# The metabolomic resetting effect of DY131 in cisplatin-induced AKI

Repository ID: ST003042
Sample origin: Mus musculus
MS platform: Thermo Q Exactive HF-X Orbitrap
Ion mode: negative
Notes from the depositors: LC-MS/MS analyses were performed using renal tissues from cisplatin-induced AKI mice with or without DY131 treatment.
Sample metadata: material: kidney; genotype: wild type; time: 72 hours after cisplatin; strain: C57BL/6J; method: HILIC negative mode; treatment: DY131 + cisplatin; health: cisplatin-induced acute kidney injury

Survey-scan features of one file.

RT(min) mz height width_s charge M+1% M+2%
3.28 231.969 5.3e4 6 - - -
3.29 177.039 2.3e5 20 - - -
3.29 251.078 2.0e5 5 - - -
3.29 197.056 1.9e5 8 - - -
3.29 85.028 1.3e5 22 - - -
3.29 528.273 1.3e5 3 - - -
3.29 365.121 1.3e5 10 - - -
3.29 97.757 9.5e4 6 - - -
3.29 297.152 9.3e4 18 - - -
3.29 86.024 8.3e4 29 - - -
3.31 256.013 2.4e5 7 - - -
3.31 156.990 1.4e5 5 - - -
3.31 325.183 1.2e5 17 - - -
3.31 174.991 1.1e5 25 - - -
3.31 179.037 1.0e5 24 - - -
3.31 246.080 9.2e4 5 - - -
3.31 194.012 8.5e4 7 - - -
3.31 606.377 6.1e4 5 - - -
3.31 158.909 3.9e4 9 - - -
3.32 798.576 2.4e5 5 1 43 -
3.32 276.072 2.4e5 8 - - -
3.32 219.038 2.2e5 7 - - -
3.32 245.011 1.9e5 4 - - -
3.32 102.018 1.6e5 16 - - -
3.32 233.079 1.4e5 9 - - -
3.32 191.012 1.1e5 15 - - -
3.32 765.562 1.0e5 7 - - -
3.32 98.291 1.0e5 8 - - -
3.32 116.034 9.6e4 44 - - -
3.32 342.094 8.4e4 6 - - -
3.32 289.067 7.4e4 10 - - -
3.32 164.996 5.0e4 18 - - -
3.32 293.176 4.6e4 11 - - -
3.34 283.264 1.7e5 6 - - -
3.34 159.029 1.5e5 9 - - -
3.34 303.232 1.4e5 5 - - -
3.34 88.003 1.1e5 20 - - -
3.34 143.107 6.5e4 8 - - -
3.34 235.973 5.2e4 8 - - -
3.35 356.219 2.2e5 6 - - -
3.35 281.248 2.0e5 6 - - -
3.35 131.034 1.7e5 18 - - -
3.35 147.029 1.0e5 21 - - -
3.35 122.023 8.5e4 11 - - -
3.35 83.024 5.3e4 11 - - -
3.35 290.051 4.9e4 7 - - -
3.37 125.034 7.7e4 16 - - -
3.37 908.686 7.2e4 4 - - -
3.38 847.640 7.0e4 4 - - -
3.40 242.139 1.1e5 5 - - -
3.40 254.015 8.7e4 13 - - -
3.40 80.964 4.6e4 22 - - -
3.41 337.063 2.4e5 4 - - -
3.41 300.039 2.2e5 5 - - -
3.41 969.712 1.1e5 4 - - -
3.41 278.050 9.7e4 4 - - -
3.41 200.092 9.5e4 3 - - -
3.41 967.698 9.2e4 5 - - -
3.41 105.018 7.0e4 15 - - -
3.43 857.587 1.6e5 5 1 56 -
3.43 164.057 1.2e5 4 - - -
3.43 246.044 1.1e5 5 - - -
3.43 239.039 1.0e5 4 - - -
3.43 84.008 8.4e4 23 - - -
3.46 789.611 1.4e5 4 - - -
3.46 173.008 9.8e4 7 - - -
3.47 114.935 2.0e5 21 - - -
3.47 764.557 1.9e5 6 - - -
3.47 738.542 1.5e5 4 - - -
3.47 74.024 1.2e5 5 - - -
3.47 148.039 8.1e4 32 - - -
3.47 83.024 3.8e4 6 - - -
3.49 735.522 1.7e5 6 1 51 -
3.49 798.577 1.4e5 5 - - -
3.49 739.535 1.2e5 4 - - -
3.49 805.606 1.0e5 5 - - -
3.49 803.591 1.0e5 5 - - -
3.50 197.092 1.4e5 15 - - -
3.50 185.042 4.6e4 7 - - -
3.52 181.050 2.0e5 5 - - -
3.52 918.613 1.8e5 5 - - -
3.52 159.029 9.4e4 7 - - -
3.52 158.909 5.4e4 5 - - -
3.52 219.038 4.6e4 6 - - -
3.53 283.987 1.2e5 3 - - -
3.53 114.018 9.2e4 10 - - -
3.53 256.013 9.0e4 7 - - -
3.53 125.899 5.0e4 14 - - -
3.53 232.064 3.2e4 6 - - -
3.55 552.308 1.5e5 4 - - -
3.55 129.996 1.0e5 5 - - -
3.55 564.367 9.0e4 3 - - -
3.55 96.959 6.6e4 10 - - -
3.55 167.034 3.5e4 4 - - -
3.56 163.060 1.9e5 5 - - -
3.56 528.309 1.6e5 4 - - -
3.56 199.037 1.1e5 4 - - -
3.56 254.015 4.8e4 8 - - -
3.58 102.026 1.5e5 32 - - -
3.58 262.093 8.9e4 7 - - -
3.58 469.099 6.9e4 9 - - -
3.58 273.007 6.4e4 4 - - -
3.58 254.139 4.3e4 4 - - -
3.58 187.097 3.6e4 9 - - -
3.58 237.061 3.0e4 5 - - -
3.59 188.092 2.3e5 5 - - -
3.59 581.364 1.7e5 4 - - -
3.61 854.496 8.5e4 5 - - -
3.61 293.176 6.5e4 17 - - -
3.61 325.089 6.2e4 18 - - -
3.61 138.952 5.3e4 5 - - -
3.62 855.502 1.7e5 6 - - -
3.62 171.102 1.1e5 28 - - -
3.62 152.034 9.8e4 24 - - -
3.62 298.070 4.7e4 8 - - -
3.62 328.184 4.0e4 17 - - -
3.62 296.099 3.4e4 5 - - -
3.64 830.498 1.6e5 6 - - -
3.64 85.003 9.6e4 98 - - -
3.64 74.024 7.6e4 5 - - -
3.64 206.154 6.4e4 24 - - -
3.64 303.233 6.0e4 6 - - -
3.64 253.217 4.0e4 26 - - -
3.64 93.008 3.7e4 11 - - -
3.64 326.197 3.6e4 14 - - -
3.65 832.512 2.4e5 5 - - -
3.65 596.392 1.2e5 4 - - -
3.65 129.996 1.1e5 6 - - -
3.65 242.139 8.0e4 4 - - -
3.65 257.114 6.5e4 4 - - -
3.67 151.060 1.5e5 37 - - -
3.67 621.388 1.3e5 5 - - -
3.67 585.353 1.0e5 5 - - -
3.67 229.155 5.3e4 4 - - -
3.67 140.034 3.7e4 11 - - -
3.68 283.264 2.0e5 7 1 24 -
3.68 240.124 6.4e4 4 - - -
3.68 244.082 5.7e4 13 - - -
3.70 514.284 2.1e5 4 - - -
3.70 780.484 1.7e5 6 - - -
3.70 494.325 9.5e4 5 - - -
3.70 203.022 3.7e4 9 - - -
3.71 504.309 2.0e5 3 - - -
3.73 557.319 2.2e5 4 - - -
3.73 530.301 2.1e5 4 - - -
3.73 758.498 1.7e5 6 1 49 -
3.73 537.330 1.4e5 4 - - -
3.73 760.512 1.3e5 5 - - -
3.73 341.073 1.0e5 3 - - -
3.73 409.235 8.1e4 4 - - -
3.73 143.107 7.4e4 21 - - -
3.73 146.027 6.9e4 5 - - -
3.73 196.001 6.2e4 24 - - -
3.73 297.243 5.6e4 4 - - -
3.73 306.130 5.4e4 3 - - -
3.73 105.037 3.7e4 14 - - -
3.73 191.019 3.1e4 8 - - -
3.73 154.050 2.9e4 8 - - -
3.74 596.357 1.1e5 4 - - -
3.74 122.023 7.2e4 24 - - -
3.74 197.056 6.1e4 6 - - -
3.74 183.076 4.4e4 12 - - -
3.74 187.097 3.6e4 14 - - -
3.74 185.081 3.2e4 13 - - -
3.76 110.035 1.1e5 21 - - -
3.76 103.980 4.7e4 14 - - -
3.77 212.092 2.4e5 6 - - -
3.77 256.013 5.6e4 10 - - -
3.77 172.060 2.7e4 5 - - -
3.79 84.044 1.6e5 5 - - -
3.79 282.251 3.4e4 9 - - -
3.79 269.212 2.9e4 5 - - -
3.80 90.027 2.9e4 18 - - -
3.82 148.006 2.0e5 5 - - -
3.82 172.957 3.0e4 8 - - -
3.83 132.867 3.8e4 6 - - -
3.83 80.964 2.7e4 6 - - -
3.83 234.975 2.5e4 8 - - -
3.83 297.152 2.4e4 5 - - -
3.85 197.042 1.2e5 8 - - -
3.85 207.050 2.8e4 6 - - -
3.85 127.896 2.3e4 8 - - -
3.86 146.965 1.0e5 4 - - -
3.86 254.015 7.1e4 9 - - -
3.86 138.952 2.9e4 5 - - -
3.86 170.023 2.2e4 5 - - -
3.88 156.990 1.4e5 10 - - -
3.88 114.001 9.6e4 14 - - -
3.88 236.004 3.9e4 4 - - -
3.90 584.393 2.3e5 4 - - -
3.91 117.018 1.8e5 15 - - -
3.91 177.990 1.1e5 19 - - -
3.91 94.979 1.0e5 10 - - -
3.91 74.024 7.5e4 3 - - -
3.91 159.029 7.3e4 11 - - -
3.93 108.019 2.2e5 5 - - -
3.93 148.039 9.0e4 5 - - -
3.93 166.050 8.5e4 38 - - -
3.93 127.014 6.5e4 24 - - -
3.94 105.978 1.9e5 20 - - -
3.94 231.991 1.9e5 4 - - -
3.94 138.019 1.3e5 12 - - -
3.94 126.030 8.6e4 31 - - -
3.96 169.061 1.7e5 10 - - -
3.96 92.024 1.4e5 3 - - -
3.96 200.092 7.1e4 9 - - -
3.97 573.109 9.9e4 5 - - -
3.97 163.024 8.4e4 5 - - -
4.00 379.087 1.1e5 5 - - -
4.00 130.086 9.7e4 23 - - -
4.00 352.050 6.3e4 5 - - -
4.02 277.024 1.0e5 6 - - -
4.06 247.013 1.6e5 7 - - -
4.06 211.081 5.7e4 4 - - -
4.06 149.968 5.5e4 6 - - -
4.09 197.042 8.4e4 20 - - -
4.11 200.060 2.1e5 3 - - -
4.11 131.070 1.2e5 4 - - -
4.11 193.071 9.1e4 4 - - -
4.11 261.029 8.6e4 4 - - -
4.11 148.039 6.0e4 62 - - -
4.11 327.181 5.3e4 16 - - -
4.12 145.049 2.4e5 4 - - -
4.12 112.998 8.2e4 8 - - -
4.12 166.050 6.7e4 36 - - -
4.15 176.987 4.3e4 16 - - -
4.17 157.122 9.7e4 72 - - -
4.17 129.018 8.9e4 8 - - -
4.17 114.018 7.3e4 7 - - -
4.17 93.008 3.0e4 39 - - -
4.19 189.033 1.5e5 6 - - -
4.19 99.007 1.1e5 37 - - -
4.20 150.041 2.1e5 4 - - -
4.20 119.975 1.3e5 27 - - -
4.20 102.026 1.0e5 28 - - -
4.20 469.100 4.0e4 7 - - -
4.20 308.077 3.9e4 5 - - -
4.20 923.505 3.4e4 4 - - -
4.22 216.124 1.7e5 5 - - -
4.22 73.028 7.3e4 15 - - -
4.22 226.996 5.8e4 23 - - -
4.22 143.070 5.2e4 7 - - -
4.22 451.090 4.4e4 6 - - -
4.22 461.249 4.0e4 4 - - -
4.22 165.054 2.8e4 31 - - -
4.23 146.965 2.3e5 20 - - -
4.23 214.107 1.2e5 6 - - -
4.23 109.051 7.3e4 47 - - -
4.23 204.052 5.0e4 18 - - -
4.23 160.910 2.4e4 32 - - -
4.23 225.168 2.4e4 10 - - -
4.25 261.007 8.0e4 3 - - -
4.25 111.946 4.8e4 10 - - -
4.25 345.079 2.1e4 8 - - -
4.25 236.004 2.1e4 21 - - -
4.26 129.055 6.8e4 5 - - -
4.26 290.001 4.0e4 11 - - -
4.26 211.108 2.5e4 7 - - -
4.26 170.023 1.3e4 7 - - -
4.28 177.979 7.2e4 45 - - -
4.28 199.071 5.5e4 17 - - -
4.28 190.036 1.9e4 24 - - -
4.31 158.045 8.7e4 5 - - -
4.33 112.998 8.1e4 19 - - -
4.33 568.269 5.4e4 7 - - -
4.33 92.024 3.6e4 33 - - -
4.33 293.176 2.5e4 14 - - -
4.34 129.029 1.4e5 4 - - -
4.34 86.024 7.1e4 7 - - -
4.34 74.024 3.1e4 15 - - -
4.36 242.077 1.5e5 5 - - -
4.36 185.056 3.2e4 14 - - -
4.37 174.076 7.8e4 4 - - -
4.37 156.048 4.9e4 13 - - -
4.37 225.149 1.6e4 17 - - -
4.39 643.288 1.7e5 5 1 40 -
4.39 153.029 7.7e4 5 - - -
4.39 306.057 3.8e4 5 - - -
4.39 542.251 2.0e4 4 - - -
4.40 177.033 1.7e5 6 - - -
4.40 218.041 8.2e4 8 - - -
4.40 319.139 3.0e4 7 - - -
4.40 330.167 2.9e4 3 - - -
4.40 118.040 2.9e4 33 - - -
4.40 325.184 2.2e4 28 - - -
4.40 173.081 2.0e4 6 - - -
4.42 116.933 1.8e5 81 - - -
4.42 230.102 1.0e5 5 - - -
4.42 114.001 8.2e4 36 - - -
4.42 103.980 4.9e4 24 - - -
4.42 520.268 4.3e4 6 - - -
4.42 200.092 3.9e4 22 - - -
4.42 193.994 1.9e4 13 - - -
4.42 210.016 1.4e4 11 - - -
4.43 96.959 1.6e5 23 - - -
4.45 110.035 9.9e4 31 - - -
4.45 94.979 8.5e4 14 - - -
4.45 230.996 5.7e4 7 - - -
4.45 307.103 3.7e4 5 - - -
4.45 183.004 1.9e4 13 - - -
4.47 595.288 1.4e5 4 1 34 -
4.47 202.107 7.7e4 5 - - -
4.47 437.266 2.9e4 7 - - -
4.47 154.036 2.4e4 17 - - -
4.48 144.029 8.5e4 8 - - -
4.48 126.018 6.1e4 6 - - -
4.48 227.139 3.3e4 13 - - -
4.50 206.048 1.6e5 5 1 14 -
4.50 146.023 4.3e4 37 - - -
4.50 137.034 3.6e4 14 - - -
4.50 170.045 3.3e4 9 - - -
4.50 191.978 3.1e4 37 - - -
4.50 173.081 2.2e4 13 - - -
4.51 88.039 1.9e5 15 - - -
4.51 188.092 3.6e4 4 - - -
4.53 619.288 1.4e5 5 - - -
4.53 496.268 1.2e5 5 - - -
4.53 260.077 1.2e5 8 - - -
4.53 138.019 1.1e5 71 - - -
4.53 140.034 8.6e4 8 - - -
4.53 86.006 7.8e4 14 - - -
4.53 143.107 4.5e4 10 - - -
4.53 179.037 4.5e4 23 - - -
4.53 308.077 4.2e4 14 - - -
4.53 149.968 2.6e4 8 - - -
4.53 164.034 2.3e4 31 - - -
4.53 297.243 1.9e4 10 - - -
4.55 409.235 2.1e4 4 - - -
4.55 184.061 1.1e4 8 - - -
4.56 597.304 1.1e5 3 - - -
4.56 120.037 1.0e5 12 - - -
4.56 193.008 2.0e4 24 - - -
4.56 209.045 1.7e4 11 - - -
4.56 253.092 1.5e4 9 - - -
4.59 283.077 2.2e5 6 1 11 -
4.59 256.059 1.1e5 7 - - -
4.59 258.056 4.5e4 7 - - -
4.59 202.025 3.1e4 9 - - -
4.59 220.082 1.7e4 5 - - -
4.59 299.005 1.5e4 8 - - -
4.61 158.081 2.6e4 14 - - -
4.61 160.039 2.3e4 24 - - -
4.61 242.051 2.1e4 10 - - -
4.61 374.991 1.7e4 11 - - -
4.61 228.991 1.1e4 16 - - -
4.62 571.287 1.5e5 4 - - -
4.62 222.098 5.3e4 5 - - -
4.62 132.867 4.3e4 36 - - -
4.62 176.987 3.9e4 11 - - -
4.62 285.094 3.6e4 5 - - -
4.62 150.055 3.1e4 10 - - -
4.62 134.864 2.9e4 14 - - -
4.62 192.958 2.1e4 9 - - -
4.62 159.065 1.9e4 11 - - -
4.62 235.973 1.5e4 9 - - -
4.64 87.019 2.2e5 6 - - -
4.67 203.022 3.8e4 17 - - -
4.67 282.251 2.9e4 38 - - -
4.67 215.032 2.5e4 10 - - -
4.67 219.977 2.1e4 14 - - -
4.67 621.335 2.0e4 5 - - -
4.69 218.006 7.1e4 15 - - -
4.69 172.957 3.3e4 25 - - -
4.69 225.149 2.2e4 5 - - -
4.70 112.998 6.7e4 5 - - -
4.70 309.170 4.8e4 66 - - -
4.70 284.267 2.6e4 17 - - -
4.72 95.024 7.7e4 40 - - -
4.72 322.061 4.5e4 4 - - -
4.72 324.094 3.1e4 5 - - -
4.73 147.044 2.4e5 4 - - -
4.73 152.034 7.9e4 73 - - -
4.73 131.034 6.8e4 36 - - -
4.73 179.037 4.5e4 11 - - -
4.73 162.055 2.9e4 24 - - -
4.73 295.227 1.9e4 25 - - -
4.75 328.980 2.1e5 4 - - -
4.75 185.056 1.2e5 6 - - -
4.75 95.951 1.0e5 7 - - -
4.75 183.015 6.2e4 7 - - -
4.75 280.236 3.9e4 12 - - -
4.75 158.909 3.6e4 38 - - -
4.75 303.232 2.6e4 20 - - -
4.75 250.964 2.6e4 4 - - -
4.75 173.985 2.4e4 6 - - -
4.75 269.212 2.2e4 14 - - -
4.77 432.090 2.0e5 4 - - -
4.77 78.958 1.2e5 4 - - -
4.77 191.019 8.5e4 4 - - -
4.77 286.002 5.0e4 6 - - -
4.77 206.154 4.6e4 71 - - -
4.77 127.896 4.3e4 44 - - -
4.77 257.114 4.2e4 5 - - -
4.77 80.964 2.7e4 5 - - -
4.77 237.973 2.7e4 5 - - -
4.77 227.201 2.5e4 10 - - -
4.78 150.041 1.3e5 5 - - -
4.78 125.899 1.3e5 27 - - -
4.78 199.169 2.5e4 23 - - -
4.81 288.076 1.7e5 5 - - -
